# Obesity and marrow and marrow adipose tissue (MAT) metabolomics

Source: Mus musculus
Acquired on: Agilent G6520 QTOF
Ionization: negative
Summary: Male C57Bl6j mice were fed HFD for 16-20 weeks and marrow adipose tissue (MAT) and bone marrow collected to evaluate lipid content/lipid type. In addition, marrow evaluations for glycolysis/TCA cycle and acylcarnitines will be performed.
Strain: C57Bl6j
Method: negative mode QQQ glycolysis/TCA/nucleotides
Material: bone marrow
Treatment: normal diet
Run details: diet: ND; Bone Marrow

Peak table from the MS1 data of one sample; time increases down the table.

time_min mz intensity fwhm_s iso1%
12.72 203.059 1.0e3 23 -
12.75 412.033 2.8e3 11 -
12.75 274.825 1.5e3 29 -
12.75 188.940 1.5e3 20 -
12.75 216.865 1.3e3 24 -
12.75 276.850 1.2e3 7 -
12.77 270.838 1.6e3 42 -
12.77 507.085 1.5e3 10 -
12.79 262.874 2.4e3 50 -
12.79 318.850 1.4e3 15 -
12.79 412.742 1.4e3 10 -
12.80 376.120 2.8e3 11 23
12.80 394.772 1.4e3 28 -
12.84 198.897 1.7e3 16 -
12.84 290.800 1.6e3 92 -
12.84 458.751 1.3e3 13 -
12.84 484.681 1.3e3 9 -
12.85 182.045 2.3e3 11 -
12.85 214.870 2.3e3 72 -
12.85 320.839 1.4e3 22 -
12.85 903.468 1.3e3 15 100
12.85 255.978 1.3e3 12 -
12.85 408.746 1.1e3 13 -
12.85 264.871 1.0e3 22 -
12.87 336.810 2.3e3 77 -
12.87 198.018 2.1e3 12 -
12.89 196.905 1.4e3 20 -
12.89 302.887 1.3e3 20 -
12.89 254.872 1.3e3 11 -
12.89 384.811 1.1e3 21 -
12.89 346.767 1.1e3 13 -
12.92 368.759 1.2e3 7 -
12.93 412.741 1.4e3 63 -
12.93 400.790 1.3e3 18 -
12.93 114.981 1.3e3 19 -
12.93 408.749 1.1e3 7 -
12.93 468.709 1.1e3 13 -
12.93 392.151 1.1e3 19 -
12.95 392.780 1.6e3 19 -
12.95 416.764 1.6e3 8 -
12.97 474.722 1.5e3 30 -
12.97 585.345 1.3e3 7 -
12.97 623.350 1.3e3 10 -
12.97 534.680 1.1e3 30 -
12.98 92.929 3.1e3 33 -
12.98 154.012 2.5e3 5 -
12.98 184.003 2.3e3 4 -
12.98 102.056 2.1e3 5 -
12.98 94.925 1.9e3 36 -
12.98 257.938 1.8e3 3 -
12.98 244.908 1.1e3 45 -
13.00 116.972 3.9e3 129 -
13.00 124.008 2.2e3 5 -
13.00 272.831 1.9e3 60 -
13.00 188.938 1.5e3 15 -
13.00 338.806 1.3e3 51 -
13.00 151.028 1.3e3 6 -
13.02 288.804 2.2e3 113 -
13.03 465.169 3.0e3 9 20
13.03 232.839 1.7e3 27 -
13.03 320.835 1.4e3 19 -
13.05 318.851 1.7e3 10 -
13.05 302.890 1.3e3 15 -
13.07 154.916 1.7e3 25 -
13.07 254.875 1.3e3 19 -
13.07 376.818 1.2e3 13 -
13.08 362.105 2.5e3 15 -
13.08 221.065 1.5e3 10 -
13.10 221.062 2.0e3 12 -
13.10 368.759 1.6e3 8 -
13.10 292.822 1.0e3 5 -
13.12 598.991 1.7e3 14 -
13.12 216.865 1.4e3 7 -
13.12 358.801 1.1e3 26 -
13.13 461.952 1.7e3 12 -
13.13 620.991 1.1e3 13 -
13.13 549.899 1.1e3 14 -
13.15 545.062 4.1e3 12 17
13.15 509.085 3.6e3 10 24
13.15 583.018 2.5e3 12 19
13.15 569.105 1.9e3 12 -
13.15 421.072 1.9e3 51 -
13.15 455.088 1.6e3 39 -
13.15 636.966 1.1e3 12 -
13.17 585.073 2.5e3 12 -
13.17 540.058 1.9e3 13 -
13.17 618.995 1.2e3 14 -
13.18 249.976 1.6e3 51 -
13.18 400.785 1.2e3 9 -
13.18 477.926 1.2e3 13 -
13.18 416.032 1.1e3 12 -
13.20 154.943 1.4e3 25 -
13.23 408.750 1.3e3 13 -
13.25 291.008 1.6e3 12 -
13.25 428.714 1.5e3 108 -
13.27 253.052 4.5e3 11 -
13.27 621.337 4.4e3 13 43
13.28 436.081 2.5e3 45 -
13.28 432.734 1.4e3 19 -
13.30 458.750 1.2e3 18 -
13.30 254.879 1.1e3 9 -
13.30 228.849 1.1e3 13 -
13.32 418.755 1.1e3 23 -
13.33 378.137 3.5e3 13 21
13.33 595.321 3.1e3 14 42
13.33 249.975 1.2e3 9 -
13.35 474.725 1.8e3 80 -
13.35 358.806 1.5e3 8 -
13.35 408.755 1.3e3 7 -
13.35 643.324 1.1e3 16 53
13.37 426.721 1.5e3 9 -
13.37 394.777 1.3e3 22 -
13.38 236.914 1.6e3 25 -
13.38 376.818 1.2e3 5 -
13.40 302.890 1.3e3 21 -
13.42 410.747 2.0e3 102 -
13.42 336.814 2.0e3 17 -
13.42 619.322 1.4e3 14 42
13.45 288.123 1.3e3 17 -
13.45 198.899 1.1e3 33 -
13.48 112.897 1.7e3 91 -
13.48 532.686 1.4e3 100 -
13.50 476.721 1.2e3 34 -
13.50 456.757 1.2e3 42 -
13.52 204.915 4.9e3 114 -
13.52 280.845 1.9e3 110 -
13.53 278.849 3.9e3 109 -
13.53 318.857 2.0e3 33 -
13.53 270.840 1.5e3 14 -
13.53 306.774 1.4e3 93 -
13.53 612.641 1.3e3 51 -
13.53 458.750 1.2e3 44 -
13.53 484.682 1.1e3 64 -
13.55 548.661 1.5e3 70 -
13.55 530.695 1.2e3 43 -
13.55 346.775 1.1e3 18 -
13.55 538.698 1.0e3 8 -
13.56 254.883 1.3e3 56 -
13.58 326.851 1.4e3 74 -
13.58 538.703 1.2e3 48 -
13.60 342.828 2.1e3 102 -
13.60 222.887 1.9e3 82 -
13.60 286.809 1.7e3 96 -
13.60 376.822 1.2e3 16 -
13.63 318.861 1.7e3 16 -
13.63 236.915 1.5e3 10 -
13.63 386.728 1.1e3 13 -
13.65 400.788 1.6e3 73 -
13.65 398.793 1.4e3 88 -
13.66 260.881 2.0e3 82 -
13.66 468.712 1.2e3 44 -
13.68 408.754 1.7e3 65 -
13.70 138.942 3.6e3 127 -
13.70 212.876 1.6e3 107 -
13.70 472.729 1.5e3 88 -
13.70 414.763 1.1e3 9 -
13.71 492.697 1.5e3 44 -
13.71 444.695 1.2e3 17 -
13.73 334.820 2.2e3 116 -
13.75 154.921 2.8e3 34 -
13.75 230.844 2.3e3 111 -
13.75 456.763 1.6e3 41 -
13.75 346.770 1.2e3 44 -
13.78 296.821 2.9e3 79 -
13.78 238.861 2.1e3 23 -
13.78 304.778 2.0e3 82 -
13.80 492.704 1.0e3 10 -
13.81 114.981 2.2e3 79 -
13.83 249.979 1.5e3 10 -
13.83 302.891 1.2e3 39 -
13.85 368.758 2.8e3 78 -
13.86 384.727 1.2e3 10 -
13.88 354.780 1.8e3 109 -
13.88 442.691 1.4e3 39 -
13.88 444.689 1.3e3 33 -
13.90 310.850 1.4e3 27 -
13.90 252.893 1.3e3 72 -
13.91 312.842 1.1e3 9 -
13.93 480.743 1.0e3 47 -
13.95 276.855 2.8e3 93 -
13.95 434.745 1.1e3 24 -
13.96 239.036 2.7e3 14 -
13.96 416.764 2.1e3 88 -
13.96 424.721 1.4e3 76 -
13.96 156.913 1.3e3 74 -
13.96 394.784 1.1e3 36 -
13.98 352.784 3.1e3 106 -
13.98 276.992 1.5e3 13 -
14.00 132.945 2.7e3 126 -
14.00 490.698 2.2e3 77 -
14.00 334.827 1.8e3 10 -
14.01 554.679 1.2e3 64 -
14.03 328.821 1.0e3 25 -
14.05 506.672 1.4e3 59 -
14.05 564.636 1.2e3 70 -
14.05 262.877 1.2e3 11 -
14.05 530.702 1.1e3 26 -
14.06 426.718 2.1e3 81 -
14.06 306.772 1.4e3 20 -
14.06 312.845 1.1e3 20 -
14.08 392.794 1.6e3 65 -
14.08 302.783 1.4e3 53 -
14.10 310.796 3.0e3 66 -
14.10 312.794 2.2e3 71 -
14.10 260.882 1.5e3 39 -
14.11 628.615 1.2e3 29 -
14.11 492.702 1.2e3 15 -
14.11 530.694 1.1e3 9 -
14.13 442.691 1.5e3 34 -
14.13 374.776 1.4e3 42 -
14.13 488.699 1.3e3 64 -
14.16 370.755 2.2e3 81 -
14.18 434.735 1.3e3 15 -
14.18 418.757 1.3e3 48 -
14.18 270.847 1.3e3 36 -
14.19 228.850 1.5e3 70 -
14.19 336.816 1.5e3 43 -
14.23 492.694 1.4e3 19 -
14.23 612.636 1.1e3 17 -
14.24 358.803 2.3e3 69 -
14.24 432.741 2.1e3 63 -
14.24 1051.539 1.7e3 15 84
14.24 444.693 1.2e3 6 -
14.26 414.766 1.4e3 53 -
14.26 360.797 1.0e3 25 -
14.28 350.788 2.4e3 81 -
14.28 292.828 2.4e3 67 -
14.28 238.863 2.3e3 35 -
14.28 334.826 2.1e3 11 -
14.28 376.815 1.1e3 38 -
14.31 222.888 1.4e3 15 -
14.31 487.282 1.4e3 51 -
14.33 384.730 1.3e3 21 -
14.33 1052.536 1.2e3 12 -
14.33 628.611 1.1e3 8 -
14.36 410.753 1.7e3 8 -
14.36 508.680 1.1e3 13 -
14.38 154.919 3.2e3 41 -
14.38 258.040 2.3e3 12 -
14.38 434.737 1.2e3 9 -
14.38 548.667 1.1e3 17 -
14.39 366.762 1.7e3 50 -
14.39 295.996 1.1e3 12 -
14.44 467.016 1.7e3 11 -
14.44 306.774 1.2e3 13 -
14.44 254.884 1.1e3 28 -
14.48 328.820 1.1e3 19 -
14.49 72.971 1.1e3 55 -
14.51 154.921 2.6e3 13 -
14.53 587.126 2.4e3 8 44
14.53 60.994 1.7e3 26 -
14.54 204.988 1.1e3 15 -
14.56 198.914 1.2e3 17 -
14.58 96.970 4.3e3 19 -
14.58 244.062 2.6e3 17 -
14.59 196.920 2.5e3 21 -
14.61 220.960 1.6e3 15 -
14.63 78.960 3.1e3 23 -
14.64 180.948 1.4e3 21 -
14.66 169.047 2.1e3 17 -
14.68 660.978 1.5e3 7 -
14.68 292.831 1.3e3 13 -
14.68 625.008 1.1e3 15 -
14.71 601.033 2.8e3 20 -
14.71 587.047 1.7e3 20 23
14.71 585.060 1.7e3 26 -
14.71 511.127 1.5e3 20 -
14.71 95.963 1.0e3 23 -
14.73 529.294 1.4e3 70 -
14.74 603.025 2.2e3 25 -
14.74 549.083 1.8e3 23 -
14.74 676.957 1.4e3 22 -
14.74 134.938 1.3e3 19 -
14.74 660.983 1.3e3 19 42
14.74 638.988 1.2e3 22 -
14.76 527.102 3.5e3 23 27
14.76 565.057 2.7e3 22 -
14.76 425.964 1.4e3 20 -
14.76 402.996 1.4e3 39 -
14.76 872.141 1.3e3 21 51
14.76 623.015 1.3e3 22 -
14.76 515.289 1.2e3 15 -
14.76 220.957 1.1e3 12 -
14.78 503.279 2.1e3 52 -
14.78 531.852 1.3e3 35 -
14.78 367.023 1.2e3 9 -
14.78 894.127 1.1e3 21 -
14.81 727.031 4.3e3 26 -
14.81 729.030 1.7e3 26 -
14.82 558.938 1.1e3 15 -
14.82 177.037 1.0e3 27 -
14.84 790.097 3.2e3 12 30
14.84 309.080 3.1e3 29 -
14.84 289.116 2.7e3 12 -
14.84 691.074 2.6e3 22 33
14.84 784.990 2.5e3 28 -
14.84 383.988 2.4e3 34 -
14.84 467.036 2.3e3 13 -
14.84 690.078 2.2e3 26 -
14.84 786.983 2.1e3 25 -
14.84 520.978 2.1e3 14 -
14.84 421.956 2.0e3 39 -
14.84 657.128 1.8e3 19 28
14.84 828.054 1.8e3 13 -
14.84 769.015 1.6e3 23 49
14.86 518.989 2.7e3 14 -
14.86 288.068 2.5e3 28 -
14.86 441.942 2.5e3 44 -
14.86 800.964 1.8e3 21 -
14.86 850.034 1.5e3 12 -
14.86 774.122 1.5e3 12 -
14.86 540.969 1.4e3 8 -
14.86 862.908 1.1e3 24 -
14.87 556.945 1.9e3 13 -
14.87 728.033 1.7e3 20 -
14.87 382.994 1.6e3 33 -
14.87 812.077 1.6e3 12 -
14.87 350.043 1.3e3 33 -
14.87 504.998 1.3e3 12 -
14.87 540.972 1.2e3 15 -
14.89 455.923 3.6e3 36 -
14.89 386.018 2.6e3 39 -
14.89 405.979 1.2e3 39 -
14.91 439.949 3.9e3 40 -
14.91 388.009 1.8e3 39 -
14.91 675.099 1.8e3 22 -
14.91 459.946 1.7e3 39 -
14.92 477.917 4.0e3 40 -
14.92 330.061 2.0e3 34 -
14.92 713.055 1.7e3 22 -
14.92 143.047 1.2e3 24 -
14.94 493.892 3.6e3 39 18
14.94 475.926 3.1e3 47 -
14.94 457.920 2.3e3 38 -
14.94 695.084 2.1e3 29 -
14.94 461.940 1.9e3 40 -
14.94 802.957 1.6e3 24 -
14.94 423.973 1.4e3 39 -
14.94 254.078 1.2e3 21 -
14.94 749.013 1.1e3 19 -
14.96 860.911 1.3e3 31 -
14.96 529.857 1.3e3 36 -
14.97 491.900 2.6e3 42 -
14.97 418.970 2.0e3 39 -
14.97 515.874 1.9e3 43 -
14.97 551.851 1.9e3 37 -
14.97 479.913 1.8e3 39 -
14.97 513.882 1.6e3 40 -
14.97 517.872 1.1e3 14 -
14.97 497.903 1.1e3 44 -
14.97 368.015 1.1e3 40 -
14.99 310.796 1.7e3 48 -
14.99 420.964 1.4e3 41 -
15.01 549.860 1.1e3 35 -
15.02 425.965 1.2e3 17 -
15.02 501.267 1.1e3 71 -
15.04 461.271 1.8e3 70 -
15.04 499.898 1.2e3 42 -
15.04 535.872 1.1e3 49 -
15.09 553.847 1.1e3 42 -
15.09 515.284 1.1e3 27 -
15.09 232.926 1.1e3 30 -
15.09 567.826 1.0e3 41 -
15.11 309.079 1.6e3 14 -
15.12 489.278 1.7e3 112 -
15.12 292.828 1.3e3 37 -
15.12 488.278 1.1e3 32 -
15.16 238.860 1.2e3 33 -
15.22 230.843 1.3e3 35 -
15.22 212.875 1.0e3 36 -
15.24 154.916 2.3e3 58 -
15.24 418.972 1.2e3 14 -
15.27 296.819 1.3e3 17 -
15.31 288.804 1.3e3 26 -
15.32 278.851 1.6e3 13 -
15.32 218.035 1.2e3 6 -
15.37 197.810 1.5e3 15 -
15.37 352.783 1.1e3 50 -
15.39 284.271 1.3e3 14 -
15.39 232.924 1.2e3 17 -
15.39 156.914 1.1e3 23 -
15.44 644.319 2.3e3 10 66
15.46 345.037 2.4e3 6 -
15.46 278.848 1.6e3 23 -
15.47 162.840 1.4e3 18 -
15.49 160.843 1.5e3 16 -
15.52 503.272 1.4e3 15 43
15.52 253.219 1.2e3 114 -
15.52 488.279 1.1e3 4 -
15.55 523.010 2.0e3 16 -
15.55 678.098 1.7e3 8 33
15.55 293.889 1.3e3 25 -
15.55 319.569 1.2e3 7 -
15.55 299.912 1.1e3 6 -
15.57 469.080 2.0e3 16 -
15.57 233.935 1.7e3 29 -
15.57 333.904 1.2e3 6 -
15.57 307.866 1.1e3 9 -
15.59 507.037 2.4e3 14 19
15.59 279.918 1.9e3 16 -
